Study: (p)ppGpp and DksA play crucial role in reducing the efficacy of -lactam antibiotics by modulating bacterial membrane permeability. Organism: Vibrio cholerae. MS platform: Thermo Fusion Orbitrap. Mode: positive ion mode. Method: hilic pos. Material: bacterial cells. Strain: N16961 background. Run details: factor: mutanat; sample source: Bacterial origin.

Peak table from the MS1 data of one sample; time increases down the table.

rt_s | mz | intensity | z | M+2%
496 | 161.1285 | 2.6e4 | - | -
496 | 162.8995 | 2.1e4 | - | -
496 | 234.8913 | 1.1e4 | - | -
496 | 294.7898 | 1.0e4 | - | -
496 | 112.0507 | 9.4e3 | - | -
496 | 406.7177 | 4.9e3 | - | -
496 | 145.0972 | 4.8e3 | - | -
498 | 282.8397 | 1.8e4 | - | -
498 | 352.7485 | 1.2e4 | - | -
498 | 334.7824 | 9.3e3 | - | -
498 | 276.8240 | 7.3e3 | - | -
498 | 210.8469 | 7.2e3 | - | -
498 | 187.1264 | 5.9e3 | - | -
498 | 228.8130 | 5.8e3 | - | -
498 | 476.7314 | 5.1e3 | - | -
498 | 140.1152 | 4.8e3 | - | -
498 | 355.0117 | 4.5e3 | - | -
499 | 254.8365 | 7.8e3 | - | -
499 | 502.7549 | 5.5e3 | - | -
499 | 342.7381 | 4.7e3 | - | -
499 | 306.2721 | 4.3e3 | - | -
501 | 274.8265 | 2.1e4 | - | -
501 | 360.7094 | 5.4e3 | - | -
501 | 288.7740 | 4.9e3 | - | -
503 | 145.1336 | 1.3e4 | - | -
503 | 350.7512 | 1.2e4 | - | -
503 | 128.1071 | 6.8e3 | - | -
503 | 344.7353 | 5.0e3 | - | -
505 | 358.7697 | 6.5e3 | - | -
505 | 538.7320 | 5.0e3 | - | -
505 | 252.8575 | 5.0e3 | - | -
505 | 370.7199 | 4.8e3 | - | -
505 | 384.6963 | 4.5e3 | - | -
505 | 390.7696 | 4.5e3 | - | -
506 | 348.0705 | 6.9e3 | - | -
508 | 74.0966 | 3.7e4 | - | -
508 | 156.0768 | 1.4e4 | - | -
508 | 414.8718 | 8.1e3 | - | -
508 | 402.2714 | 8.1e3 | - | -
508 | 133.0972 | 6.5e3 | - | -
508 | 328.9893 | 5.8e3 | - | -
508 | 241.2163 | 5.4e3 | - | -
508 | 400.9420 | 5.1e3 | - | -
508 | 86.0602 | 4.8e3 | - | -
510 | 207.0506 | 3.7e4 | - | -
510 | 191.0767 | 3.5e4 | - | -
510 | 280.9833 | 3.0e4 | - | -
510 | 265.0093 | 2.8e4 | - | -
510 | 117.1024 | 1.9e4 | - | -
510 | 118.0864 | 1.7e4 | - | -
510 | 354.9158 | 1.5e4 | - | -
510 | 375.1382 | 1.4e4 | - | -
510 | 85.0649 | 1.4e4 | - | -
510 | 282.9805 | 1.4e4 | - | -
510 | 185.0687 | 1.3e4 | - | -
510 | 340.9392 | 1.3e4 | - | -
510 | 263.0172 | 1.1e4 | - | -
510 | 322.9680 | 1.1e4 | - | -
510 | 267.0065 | 1.1e4 | - | -
510 | 247.0432 | 1.0e4 | - | -
510 | 320.9758 | 1.0e4 | - | -
510 | 169.0948 | 8.2e3 | - | -
510 | 336.9496 | 8.1e3 | - | -
510 | 260.1970 | 7.8e3 | - | -
510 | 249.0353 | 6.9e3 | - | -
510 | 391.1122 | 6.6e3 | - | -
510 | 386.9475 | 6.4e3 | - | -
510 | 289.0538 | 5.4e3 | - | -
510 | 305.0277 | 5.2e3 | - | -
510 | 143.0816 | 4.9e3 | - | -
510 | 488.8044 | 4.8e3 | - | -
510 | 396.9003 | 4.7e3 | - | -
512 | 99.0918 | 4.7e4 | - | -
512 | 128.0707 | 3.9e4 | - | -
512 | 269.1973 | 2.0e4 | - | -
512 | 338.9420 | 1.9e4 | - | -
512 | 129.1024 | 1.9e4 | - | -
512 | 100.0758 | 1.8e4 | - | -
512 | 115.0867 | 1.4e4 | - | -
512 | 296.9572 | 1.3e4 | - | -
512 | 223.0246 | 1.2e4 | - | -
512 | 324.9647 | 8.5e3 | - | -
512 | 449.0708 | 8.4e3 | - | -
512 | 298.9546 | 7.2e3 | - | -
512 | 402.9217 | 6.9e3 | - | -
512 | 305.0018 | 6.7e3 | - | -
512 | 398.8976 | 6.5e3 | - | -
512 | 86.0966 | 6.4e3 | - | -
512 | 412.8745 | 6.0e3 | - | -
512 | 85.0762 | 5.2e3 | - | -
512 | 526.4317 | 5.1e3 | - | -
512 | 400.8947 | 5.0e3 | - | -
512 | 245.0810 | 4.6e3 | - | -
514 | 161.1285 | 2.3e4 | - | -
514 | 191.1391 | 1.7e4 | - | -
514 | 356.9131 | 1.2e4 | - | -
514 | 394.9084 | 6.2e3 | - | -
514 | 195.1219 | 5.7e3 | - | -
514 | 82.0653 | 5.2e3 | - | -
514 | 144.1020 | 5.2e3 | - | -
